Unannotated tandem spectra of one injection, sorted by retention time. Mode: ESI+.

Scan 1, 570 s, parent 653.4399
strong (>30%): 337.1673 397.1911 653.4396
medium (5-30%): 338.1709 398.1951 593.4188 594.4205
weak (<5%): 207.0792 276.2549 293.1754 339.1779 353.2008 399.2011 514.4937 532.5047 595.4230 650.5354 651.5391

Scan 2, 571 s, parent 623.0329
strong (>30%): 369.1949 477.9862 540.0038 623.0326
medium (5-30%): 289.9300 331.9437 351.9483 355.1778 370.1985 393.9641 413.9690 415.9665 455.9841 457.9774 475.9901 541.0042 558.0145
weak (<5%): 269.9218 290.9150 339.1858 341.1971 353.9478 395.9591 559.0148 621.4434

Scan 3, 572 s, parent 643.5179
strong (>30%): 262.2380 500.4797 501.4819 518.4910 519.4930
medium (5-30%): 119.0571 263.2403 264.2533 280.2491 339.1822 341.1981 502.4897 520.5026 640.4400 641.4409
weak (<5%): 245.2103 256.2480 281.2527 327.2155 355.1806 357.1977 385.1881 503.4939 521.5068 625.5072

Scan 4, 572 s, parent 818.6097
strong (>30%): 184.0517 759.5334 816.6036 818.6091
medium (5-30%): 104.0760 132.0743 146.9561 613.5563 635.5377 636.5420 747.5098 760.5392 761.5386 763.5164 798.5955 799.6022 800.5982 815.5879
weak (<5%): 86.0610 185.0555 614.5650 748.5063

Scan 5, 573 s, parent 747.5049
strong (>30%): 184.0518 747.5047
medium (5-30%): 185.0551 491.2578 497.3036
weak (<5%): 313.2619 498.3084 744.5911 745.5934

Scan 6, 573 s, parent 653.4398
strong (>30%): 337.1673 397.1903 653.4390
medium (5-30%): 276.2556 334.3027 338.1701 339.1831 398.1949 399.2078 514.4963 517.4169 532.5071 593.4184 594.4243 595.4315 650.5377 651.4659 651.5367
weak (<5%): 84.9938 144.0758 145.0741 175.0885 293.1717 320.2839 353.2011 355.1767 400.2081 650.4692

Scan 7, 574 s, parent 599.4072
strong (>30%): 323.1870 597.4474 599.4095
medium (5-30%): 324.1884 339.1814 340.1919 341.1998 342.1999 343.2202 345.2237 596.4363
weak (<5%): 299.1825 343.1750 344.2208 351.1860

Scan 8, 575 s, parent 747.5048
strong (>30%): 184.0519 747.5046
medium (5-30%): 491.2579 497.3055 498.3089
weak (<5%): 185.0549 313.2635 492.2619 744.5937 745.5901

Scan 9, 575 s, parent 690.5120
strong (>30%): 438.2959 690.5120
medium (5-30%): 374.2953 439.3000 626.5121 627.5160
weak (<5%): 152.0436 275.1857 375.2980 376.3091 440.2950 628.5193 687.4847

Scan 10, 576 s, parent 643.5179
strong (>30%): 262.2387 500.4794 501.4822 518.4900 519.4938
medium (5-30%): 263.2408 264.2537 280.2502 334.3007 355.1791 387.2076 502.4920 520.5023 640.4489 641.4399
weak (<5%): 126.0024 133.0743 147.0918 256.2484 281.2529 309.2082 341.1997 356.1848 357.1924 385.1875 385.2336 521.5074 625.5083

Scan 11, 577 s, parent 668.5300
strong (>30%): 352.3124 416.3130
medium (5-30%): 108.0169 147.9874 334.3001 353.3143 417.3160 540.4731 558.4869 665.5021 666.5098
weak (<5%): 90.0040 137.0328 354.3208 398.3003 541.4745 559.4896

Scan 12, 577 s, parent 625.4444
strong (>30%): 622.0297
medium (5-30%): 369.1946 370.1979 540.0037 623.0319 625.4438
weak (<5%): 475.9874 477.9820 541.0101 558.0148 623.4067

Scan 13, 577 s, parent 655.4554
strong (>30%): 337.1674 339.1826 397.1906 399.2074 653.4401 655.4547
medium (5-30%): 276.2545 338.1715 340.1871 398.1941 400.2101 401.2212 514.4958 532.5086 593.4171 594.4179 595.4310
weak (<5%): 207.0797 293.1737 334.3022 353.1977 533.5133 596.4362 597.4485

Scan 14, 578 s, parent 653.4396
strong (>30%): 337.1671 397.1911 653.4401
medium (5-30%): 293.1746 338.1698 339.1822 398.1945 399.2060 532.5061 593.4169 594.4202 650.5387 651.4565
weak (<5%): 137.0313 145.0756 163.0485 175.0889 276.2532 334.2984 340.1819 341.1948 353.1972 369.1943 401.2167 514.4921 595.4299 650.4588 651.5381

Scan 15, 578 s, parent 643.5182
strong (>30%): 262.2384 280.2509 500.4805 501.4830 518.4913 519.4948
medium (5-30%): 245.2108 263.2413 264.2535 341.1986 353.1975 354.2032 389.2181 502.4948 520.5051 521.5059 583.4352 625.5101 640.4480 641.4650
weak (<5%): 95.0539 135.0917 256.2482 281.2528 385.2270 387.2094 503.4935 581.4443

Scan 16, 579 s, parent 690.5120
strong (>30%): 438.2957 690.5110
medium (5-30%): 325.2623 374.2974 439.2982 626.5154 627.5138 687.4816 688.4905
weak (<5%): 147.0903 169.9730 184.0509 251.2211 269.1752 309.1524 326.2682 371.2106 375.2968 385.1956 436.2859 440.2949 525.4002 566.5496 625.5054 628.5272 630.5482 631.4582 687.6055

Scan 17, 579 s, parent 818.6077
strong (>30%): 184.0522 759.5331 760.5364 798.5928 816.6031 818.6065
medium (5-30%): 86.0621 104.0761 132.0750 146.9561 613.5591 614.5577 635.5382 636.5423 761.5375 763.5157 799.5992 800.6047 815.5873
weak (<5%): 85.0662 185.0535 637.5430 756.5021 764.5167

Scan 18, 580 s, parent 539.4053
strong (>30%): 539.4047
medium (5-30%): 283.1536
weak (<5%): 81.0322 105.0378 107.0540 109.0359 109.0709 119.0572 121.0719 133.0735 135.0896 143.0578 145.0744 157.0759 169.0788 171.0920 173.1058 185.1120 197.1117 282.2653 284.1578 285.1327 299.2924 311.2837 499.2723 536.6104 537.3892 537.6128

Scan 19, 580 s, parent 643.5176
strong (>30%): 262.2379 280.2497 500.4799 501.4833 502.4949 518.4893 519.4947 520.5040 641.4699
medium (5-30%): 256.2487 263.2421 264.2533 281.2515 325.2037 334.2972 341.1982 353.2015 354.2034 355.2149 387.2049 389.2228 503.4977 521.5139 581.4545 582.4545 583.4393 625.5074 640.4521

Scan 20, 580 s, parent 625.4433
strong (>30%): 622.0294
medium (5-30%): 369.1951 540.0024 623.0325 625.4402
weak (<5%): 370.2004 477.9843 558.0152

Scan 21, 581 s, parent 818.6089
strong (>30%): 184.0518 759.5338 760.5362 816.6028 818.6098
medium (5-30%): 86.0623 104.0759 132.0752 146.9565 613.5521 635.5348 636.5417 761.5416 763.5096 798.5937 799.5968 800.6025 815.5818
weak (<5%): 185.0548 614.5630

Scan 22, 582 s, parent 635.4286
strong (>30%): 381.1964 635.4290
medium (5-30%): 321.1710 339.1821 353.1991 382.1997 383.2061
weak (<5%): 322.1745 355.1750 632.4672 633.4470

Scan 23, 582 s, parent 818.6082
strong (>30%): 184.0515 759.5323 816.6027 818.6076
medium (5-30%): 104.0755 132.0733 146.9553 613.5571 635.5376 636.5388 760.5377 761.5397 763.5111 798.5910 799.5969 800.6032 815.5753
weak (<5%): 86.0612 614.5600 756.5041

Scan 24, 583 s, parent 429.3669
strong (>30%): 165.0673
medium (5-30%): 123.0874 137.0695 149.0695 163.0890 166.0713 167.0457 173.1100 175.0882 177.0690 184.0523 191.0858 192.0888 203.1219 205.1026 215.1268 219.1199 427.2984 429.3619
weak (<5%): 95.0517 159.0906 178.0740 187.0927 201.1081 229.1438 233.1391 261.1705 427.2331

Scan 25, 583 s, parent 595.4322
strong (>30%): 339.1830 341.1971 595.4319
medium (5-30%): 277.1666 337.1642 340.1847 342.2020 343.2156 592.6747 593.4154 593.5047
weak (<5%): 145.0750 221.0954 278.1664 323.1904 592.4427

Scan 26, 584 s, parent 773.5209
strong (>30%): 184.0518 773.5223
medium (5-30%): 185.0563 497.3048
weak (<5%): 355.0606 371.0925 385.2643 469.3121 517.2723 770.5786 771.5685

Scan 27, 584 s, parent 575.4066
strong (>30%): 323.1867 575.4066
medium (5-30%): 324.1908 573.4116
weak (<5%): 317.1638 325.1959 341.1980

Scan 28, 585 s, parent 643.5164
strong (>30%): 262.2385 264.2541 280.2488 500.4793 502.4956 518.4904 519.4937 520.5052 641.4697
medium (5-30%): 95.0540 256.2485 263.2421 265.2569 334.2987 339.1833 354.2024 355.2104 385.2271 387.2058 394.2625 501.4836 503.4971 521.5081 581.4509 582.4744 583.4614 640.4519
weak (<5%): 625.5063

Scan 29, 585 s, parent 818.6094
strong (>30%): 184.0517 759.5323 760.5376 798.5925 816.6024 818.6113
medium (5-30%): 104.0757 132.0734 146.9554 613.5555 635.5373 636.5407 761.5436 763.5146 799.5938 800.5971 815.5768
weak (<5%): 86.0630 472.3628 614.5596 637.5450 757.5239 764.5197

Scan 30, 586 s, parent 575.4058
strong (>30%): 323.1871 575.4058
medium (5-30%): 324.1905

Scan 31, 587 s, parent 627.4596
strong (>30%): 371.2115
medium (5-30%): 372.2141 373.2253 381.1970 382.1992 624.4321 624.5199 625.4382 625.5216 627.4584
weak (<5%): 84.9954 369.1956 374.2276 383.2001

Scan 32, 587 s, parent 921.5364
strong (>30%): 625.2220 626.2242 627.2212 643.2319
medium (5-30%): 305.9711 628.2213 642.2263 644.2338 645.2304 646.2409 903.5259 904.5291 905.5286 919.5527 921.5363
weak (<5%): 565.2042 583.2022 593.1939 594.2032 629.2288 918.5342 918.5900

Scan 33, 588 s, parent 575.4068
strong (>30%): 323.1875 575.4073
medium (5-30%): 324.1902 572.4374 573.4131 573.4388

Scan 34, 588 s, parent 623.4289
strong (>30%): 381.1955 540.0042 623.4286
medium (5-30%): 321.1714 322.1761 369.1975 371.2101 382.1987 393.9628 413.9735 415.9685 455.9830 475.9908 477.9857 541.0091 558.0157 621.4471
weak (<5%): 84.9937 149.1061 159.0929 269.9239 331.9428 351.9522 367.1778 457.9764 620.4556

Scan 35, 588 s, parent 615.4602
strong (>30%): 613.4434 615.4612
medium (5-30%): 297.1939 357.1933 359.2117 362.2619 612.4672 612.5173 613.5170
weak (<5%): 84.9933 109.0708 121.0718 133.0720 137.1052 147.0900 165.0671 181.0599 253.1796 299.1866 315.1806 357.2262 358.1967 360.2351 361.2660 553.4130 555.4374 557.4494 613.3428

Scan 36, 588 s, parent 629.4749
strong (>30%): 371.2096 373.2249 626.5314 627.4600 629.4742
medium (5-30%): 311.2169 357.1980 372.2142 374.2296 626.4472 627.5381
weak (<5%): 84.9937 109.0713 175.0879 191.1591 209.1680 299.1891 323.1859 324.1886 341.1964 342.1961 370.1959 375.2115 376.2252 379.2729 428.3685 569.4514 627.3339

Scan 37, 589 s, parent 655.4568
strong (>30%): 399.2080 653.4374 653.4715 655.4576
medium (5-30%): 107.0534 276.2515 337.1631 339.1810 341.2020 353.1990 367.1780 371.2121 397.2248 398.1931 400.2111 401.2178 401.2589 514.4973 515.4962 532.5088 595.4535 596.4294 597.4458 652.4321 652.5002 653.3778
weak (<5%): 372.2165 598.4451

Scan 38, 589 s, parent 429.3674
strong (>30%): 165.0675
medium (5-30%): 137.0695 149.0709 151.0500 163.0873 166.0711 167.0459 175.0900 177.0687 191.0847 205.1034 219.1198 429.3665
weak (<5%): 95.0530 135.0529 150.0742 159.0913 173.0714 179.0839 187.0925 201.1076 203.0894 233.1341 247.1513 401.3345 427.2951

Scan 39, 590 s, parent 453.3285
strong (>30%): 187.0158
medium (5-30%): 188.0184 453.3282
weak (<5%): 205.0258

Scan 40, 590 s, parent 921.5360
strong (>30%): 625.2219 626.2239 627.2199 643.2321
medium (5-30%): 305.9666 628.2230 642.2270 644.2330 645.2338 903.5215 904.5234 905.5233 921.5322
weak (<5%): 565.2015 583.2104 593.1986 594.1985 646.2338 918.5856 919.5471 919.5928

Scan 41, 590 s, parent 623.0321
strong (>30%): 540.0046 623.0316
medium (5-30%): 84.9940 269.9247 331.9419 369.1952 371.2095 381.1974 393.9652 413.9702 415.9627 455.9802 475.9875 477.9835 541.0035 558.0140 621.4562
weak (<5%): 289.9300 321.1741 339.1824 353.9457 367.1788 367.2170 373.9570 395.9590 457.9804 620.4906 621.4057

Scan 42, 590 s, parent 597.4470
strong (>30%): 339.1830 595.4330 597.4485
medium (5-30%): 313.2629 323.1859 337.1687 338.1693 339.2855 340.1860 341.1982 342.2012 343.2138 371.2115 537.3937 594.4216
weak (<5%): 95.0531 237.0564 238.2354 280.2491 314.2655 344.2161 345.1967 345.2260 372.2169 577.5164 581.4544 595.3145

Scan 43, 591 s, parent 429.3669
strong (>30%): 165.0674
medium (5-30%): 137.0691 149.0707 163.0875 166.0714 167.0472 175.0895 177.0689 191.0860 205.1027 219.1194 429.3668
weak (<5%): 135.0530 177.1048 178.0725 179.0843 187.0907 201.1077 215.1253 233.1348 247.1539

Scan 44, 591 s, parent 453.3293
strong (>30%): 187.0147
medium (5-30%): 188.0192 453.3283
weak (<5%): 205.0269

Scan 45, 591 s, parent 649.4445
strong (>30%): 381.1953 649.4437
medium (5-30%): 321.1698 323.1858 382.1991 503.4984 521.5081 647.4728
weak (<5%): 264.2534 322.1750 383.2042

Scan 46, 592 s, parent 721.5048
strong (>30%): 465.2581 571.4683 572.4727 721.5036
medium (5-30%): 104.0758 123.0886 132.0757 184.0519 315.2185 463.2434 466.2576 469.3108 483.2642 569.4535 573.4791 718.5251 719.5038
weak (<5%): 160.9989 327.2243 464.2484 467.2620 570.4595 578.5625 582.4562 583.4149 685.4409 719.3936 719.5685

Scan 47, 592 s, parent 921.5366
strong (>30%): 625.2221 626.2263 627.2197 643.2331
medium (5-30%): 593.1937 628.2224 642.2255 644.2341 645.2291 903.5231 904.5264 905.5222 921.5363
weak (<5%): 305.9677 583.2073 646.2296 778.5799 918.5364

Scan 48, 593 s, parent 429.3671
strong (>30%): 165.0676
medium (5-30%): 137.0687 149.0708 163.0873 166.0717 177.0685 191.0854 205.1028 219.1188 429.3664
weak (<5%): 135.0538 175.0895 177.1054 187.0906 201.1074 215.1246 233.1383

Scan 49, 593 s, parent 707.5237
strong (>30%): 707.5240
medium (5-30%): 451.2769 452.2813 705.5108
weak (<5%): 315.2157 422.3055 449.2616 450.2657 453.2821

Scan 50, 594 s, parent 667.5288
strong (>30%): 137.0327 411.2830
medium (5-30%): 109.0708 121.0722 129.9758 135.0912 138.0355 147.0901 147.9874 151.0501 153.1018 163.0513 175.0529 175.1253 177.0686 189.0690 189.1429 201.0708 203.0861 215.0886 271.1549 325.2042 412.2861 540.4728 542.4904 560.5009 665.4451 665.4902

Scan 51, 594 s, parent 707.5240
strong (>30%): 707.5243
medium (5-30%): 451.2758 452.2836 705.5090
weak (<5%): 137.0332 165.0678 377.1974 422.3014 449.2639 450.2643 453.2867 571.4769 585.5227 633.4464 642.5714 704.4989

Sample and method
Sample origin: Sarcophyton glaucum
Mass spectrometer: maXis
Study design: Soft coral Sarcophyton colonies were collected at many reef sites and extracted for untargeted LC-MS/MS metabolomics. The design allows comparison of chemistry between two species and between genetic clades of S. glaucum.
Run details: method: C18 reverse phase, ESI positive, maXis; latitude and longitude as deposited: 7.54 N, 134.47 E; material: soft coral tissue, dried; genotype: clade F; extract: dichloromethane-methanol (1:1)
Study: Sarcophyton coral samples from Palau
